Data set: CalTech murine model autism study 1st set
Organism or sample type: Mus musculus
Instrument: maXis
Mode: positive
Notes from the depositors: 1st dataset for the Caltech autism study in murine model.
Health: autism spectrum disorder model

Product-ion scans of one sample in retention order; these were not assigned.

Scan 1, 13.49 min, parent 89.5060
strong (>30%): 77.998 87.003
medium (5-30%): 77.001 86.005
weak (<5%): 82.996

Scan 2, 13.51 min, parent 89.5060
strong (>30%): 87.003
medium (5-30%): 77.998 86.005
weak (<5%): 82.998

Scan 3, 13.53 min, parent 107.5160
strong (>30%): 75.008 95.008 95.045 99.012
medium (5-30%): 86.004 89.990

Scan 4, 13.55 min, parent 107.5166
strong (>30%): 75.011 76.999 81.997 84.012 86.005 88.948 90.903 93.018 95.010
medium (5-30%): 89.963

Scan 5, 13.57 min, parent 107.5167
strong (>30%): 77.001 81.964 84.012 85.944 86.007 87.005 87.057 93.019 95.017 97.951
medium (5-30%): 87.089 88.956 98.948

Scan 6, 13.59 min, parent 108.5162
strong (>30%): 77.998 87.004
medium (5-30%): 77.003 82.996 86.005 96.008 99.947
weak (<5%): 95.010 97.000 99.011

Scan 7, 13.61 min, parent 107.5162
strong (>30%): 77.000 79.944 86.006 87.003 88.954 93.019 95.012 104.020 104.078

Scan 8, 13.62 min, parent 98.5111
strong (>30%): 87.003 96.009
medium (5-30%): 77.999 82.995 86.008 88.005 97.009

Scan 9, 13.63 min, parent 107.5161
strong (>30%): 84.014 86.081 87.004 92.985 93.026 95.013 96.998 97.951 97.984 98.014 103.013 104.027
medium (5-30%): 86.006 105.928

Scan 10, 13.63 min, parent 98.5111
strong (>30%): 87.003 96.008
medium (5-30%): 77.998 82.998 86.006 88.004 97.000
weak (<5%): 90.942

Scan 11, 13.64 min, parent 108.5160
strong (>30%): 87.003 96.008
medium (5-30%): 77.000 77.999 82.996 86.006 90.947 99.947
weak (<5%): 96.999 97.010

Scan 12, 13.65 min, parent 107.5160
strong (>30%): 77.002 86.006 95.010 96.007 97.952 98.014 99.003
medium (5-30%): 75.010 86.062 86.075 90.005 100.990 102.011 106.009

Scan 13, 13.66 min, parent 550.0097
strong (>30%): 526.994
medium (5-30%): 90.946 115.958 229.925 447.405 527.496 527.986 528.996 538.497
weak (<5%): 154.990 266.922 450.909 526.011 539.496

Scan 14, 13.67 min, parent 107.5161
strong (>30%): 77.002 81.998 86.003 87.002 88.953 95.011 99.114

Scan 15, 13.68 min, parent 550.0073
strong (>30%): 526.989 527.489
medium (5-30%): 115.959 119.949 133.969 248.922 268.010 333.973 460.860 517.988 525.995 527.992 538.494 539.000

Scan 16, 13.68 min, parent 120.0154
strong (>30%): 108.015
medium (5-30%): 95.986 96.010 97.013 99.010 100.012 107.947 107.991 111.967 112.980 113.962 115.001
weak (<5%): 88.953 93.025

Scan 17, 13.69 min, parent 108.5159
strong (>30%): 77.999 87.003
medium (5-30%): 82.994 86.004 96.008 99.946
weak (<5%): 98.017

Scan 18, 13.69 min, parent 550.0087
strong (>30%): 115.959 526.989
medium (5-30%): 133.968 166.941 453.949 526.501 527.493 527.988 534.001 538.505
weak (<5%): 321.933 335.373 526.834 526.940

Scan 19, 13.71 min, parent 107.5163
strong (>30%): 86.008 93.020
medium (5-30%): 76.998 81.997 84.015 90.004 95.004 95.029 96.006 98.014 98.988

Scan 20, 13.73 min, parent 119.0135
strong (>30%): 96.007 108.013
medium (5-30%): 78.983 89.937 89.998 95.009 98.005 98.994 99.005 104.942 107.016 112.977 113.961 114.981

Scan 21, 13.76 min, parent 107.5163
strong (>30%): 86.006 90.888 93.020 96.008 97.991
medium (5-30%): 82.973

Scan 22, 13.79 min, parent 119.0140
strong (>30%): 99.004 108.015 113.961
medium (5-30%): 76.932 78.000 87.008 89.966 96.009 107.017 108.959 109.006 111.965 115.961 117.014

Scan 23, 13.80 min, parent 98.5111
strong (>30%): 77.998 87.003 96.008
medium (5-30%): 86.005
weak (<5%): 82.995 90.947

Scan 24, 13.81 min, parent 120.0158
strong (>30%): 108.014
medium (5-30%): 76.997 97.951 99.008 100.007 107.013 112.977 113.005 113.964 117.013 118.002
weak (<5%): 98.008 109.002 111.967

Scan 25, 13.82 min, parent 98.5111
strong (>30%): 77.999 87.003 96.008
medium (5-30%): 82.996 86.005 90.006 90.949 97.008
weak (<5%): 77.003 83.999 88.001 89.966

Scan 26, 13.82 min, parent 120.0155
strong (>30%): 108.014
medium (5-30%): 87.003 89.964 90.903 98.030 99.009 107.951 107.988 108.121 111.968 112.979 113.964 117.012 120.016

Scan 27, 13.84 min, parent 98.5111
strong (>30%): 77.999 87.003
medium (5-30%): 77.001 82.996 86.003 96.009 97.005
weak (<5%): 88.001 90.009 95.009

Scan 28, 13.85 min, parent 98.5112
strong (>30%): 87.003 96.007
medium (5-30%): 77.998 82.996 86.005 88.004 90.946
weak (<5%): 75.004 78.997 89.908 92.003 95.009

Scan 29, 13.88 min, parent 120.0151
strong (>30%): 108.013
medium (5-30%): 85.007 90.948 96.009 96.943 97.016 98.952 99.012 109.959 110.013 111.966 112.979 113.945 113.961

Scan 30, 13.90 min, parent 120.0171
strong (>30%): 108.014 111.969
medium (5-30%): 90.904 96.008 97.952 99.009 109.017 112.978 113.963 117.992
weak (<5%): 78.929 115.960 117.000 117.014

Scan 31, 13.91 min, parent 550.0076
strong (>30%): 526.992
medium (5-30%): 115.958 133.968 229.922 525.995 527.491 527.989 538.505
weak (<5%): 74.931 517.984 526.494 539.005

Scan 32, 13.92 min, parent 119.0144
strong (>30%): 108.013 112.980
medium (5-30%): 76.932 96.009 97.966 98.009 101.057 107.017 109.016 110.007 111.971 113.963 115.963 117.008

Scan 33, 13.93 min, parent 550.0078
strong (>30%): 115.959 526.993
medium (5-30%): 113.962 133.970 167.939 525.990 527.494 528.985 538.500 539.001
weak (<5%): 227.922 319.936 527.998 528.501

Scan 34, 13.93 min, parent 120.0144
strong (>30%): 108.014 112.979
medium (5-30%): 89.964 97.012 97.952 99.010 100.009 105.012 109.013 110.008 111.967 113.962 117.013
weak (<5%): 88.952

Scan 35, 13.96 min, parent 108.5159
strong (>30%): 77.998 87.003
medium (5-30%): 77.000 82.996 86.005 95.010 96.008 98.011 99.945

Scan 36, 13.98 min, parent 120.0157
strong (>30%): 108.014
medium (5-30%): 99.008 107.993 111.969 112.978 113.962
weak (<5%): 78.999 96.009 97.949 103.054 104.958 109.039 110.010

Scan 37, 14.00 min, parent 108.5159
strong (>30%): 77.998 87.003 96.009
medium (5-30%): 77.001 82.996 86.005 95.010 98.014 99.011 99.948
weak (<5%): 96.999 106.960

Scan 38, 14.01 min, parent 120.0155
strong (>30%): 108.014 111.969 112.977 113.962
medium (5-30%): 89.961 90.003 97.001 98.017 98.949 99.009 109.021

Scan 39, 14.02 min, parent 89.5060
strong (>30%): 77.998 87.003
medium (5-30%): 82.996 86.005
weak (<5%): 77.001

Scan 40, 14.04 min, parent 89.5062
strong (>30%): 87.003
medium (5-30%): 77.998 86.005
weak (<5%): 82.995 88.003

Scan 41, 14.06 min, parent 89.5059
strong (>30%): 87.003
medium (5-30%): 77.998 86.005
weak (<5%): 82.995 88.002

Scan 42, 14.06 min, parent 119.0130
strong (>30%): 108.013 119.012
medium (5-30%): 90.902 96.009 97.948 107.017 108.908 110.007 113.936 113.958 116.003 116.025 117.011

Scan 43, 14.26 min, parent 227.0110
strong (>30%): 98.973 140.003 157.989 158.012
medium (5-30%): 84.958 113.964 128.984 139.956 163.150 168.921 181.951 185.025 185.985 189.951

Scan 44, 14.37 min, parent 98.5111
strong (>30%): 87.003
medium (5-30%): 77.996 96.008

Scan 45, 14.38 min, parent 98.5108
strong (>30%): 77.998 87.003 97.002

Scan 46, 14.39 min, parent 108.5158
strong (>30%): 77.999 87.003
medium (5-30%): 84.995 86.008 96.998

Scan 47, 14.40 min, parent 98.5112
strong (>30%): 87.001 89.957 90.946 96.971

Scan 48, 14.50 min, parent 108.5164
strong (>30%): 87.001 97.001

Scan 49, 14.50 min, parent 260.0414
strong (>30%): 98.973 158.993
medium (5-30%): 116.988 139.998 158.012 174.986 177.008 195.015 199.970 200.024 201.017 217.998 219.986 237.031

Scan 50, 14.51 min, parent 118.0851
strong (>30%): 118.084
weak (<5%): 98.968

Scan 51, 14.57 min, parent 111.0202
strong (>30%): 79.997 87.004 97.007 99.011
medium (5-30%): 78.000 82.994 107.020 109.030

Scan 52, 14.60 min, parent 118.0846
strong (>30%): 118.084
medium (5-30%): 87.004 99.949 109.022

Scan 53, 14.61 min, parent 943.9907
strong (>30%): 943.990
medium (5-30%): 336.418 360.981 382.776 419.253 582.628 701.957 702.823 711.302 721.225 763.735 794.818 813.186 854.677

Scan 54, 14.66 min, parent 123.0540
strong (>30%): 123.055
medium (5-30%): 109.524 113.960

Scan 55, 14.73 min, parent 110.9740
strong (>30%): 87.002 99.014 110.973
medium (5-30%): 82.996 88.003 109.014

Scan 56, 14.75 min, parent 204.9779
strong (>30%): 132.957 158.970 175.978 176.983 204.978
medium (5-30%): 114.997 121.965 138.982 150.968 157.964 163.979 168.036 168.998 194.988

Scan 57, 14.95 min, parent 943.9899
strong (>30%): 943.979
medium (5-30%): 414.851 436.912 469.063 479.780 501.749 511.951 560.770 567.687 730.829 751.387 755.814 784.196 846.477

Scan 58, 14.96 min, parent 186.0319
strong (>30%): 98.974 163.014
medium (5-30%): 84.957 109.968 115.966 116.985 117.978 119.975 128.984 131.064 134.973 140.003 145.006 162.966

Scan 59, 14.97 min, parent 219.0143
strong (>30%): 98.975 156.975 217.103
medium (5-30%): 116.983 129.000 131.952 132.955 134.954 143.956 145.958 158.998 176.998 195.016 210.879

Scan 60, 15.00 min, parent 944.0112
strong (>30%): 150.940 399.906 483.316 530.748 544.634 606.705 658.734 665.744 668.832 679.927 686.769 750.317 780.302 793.267
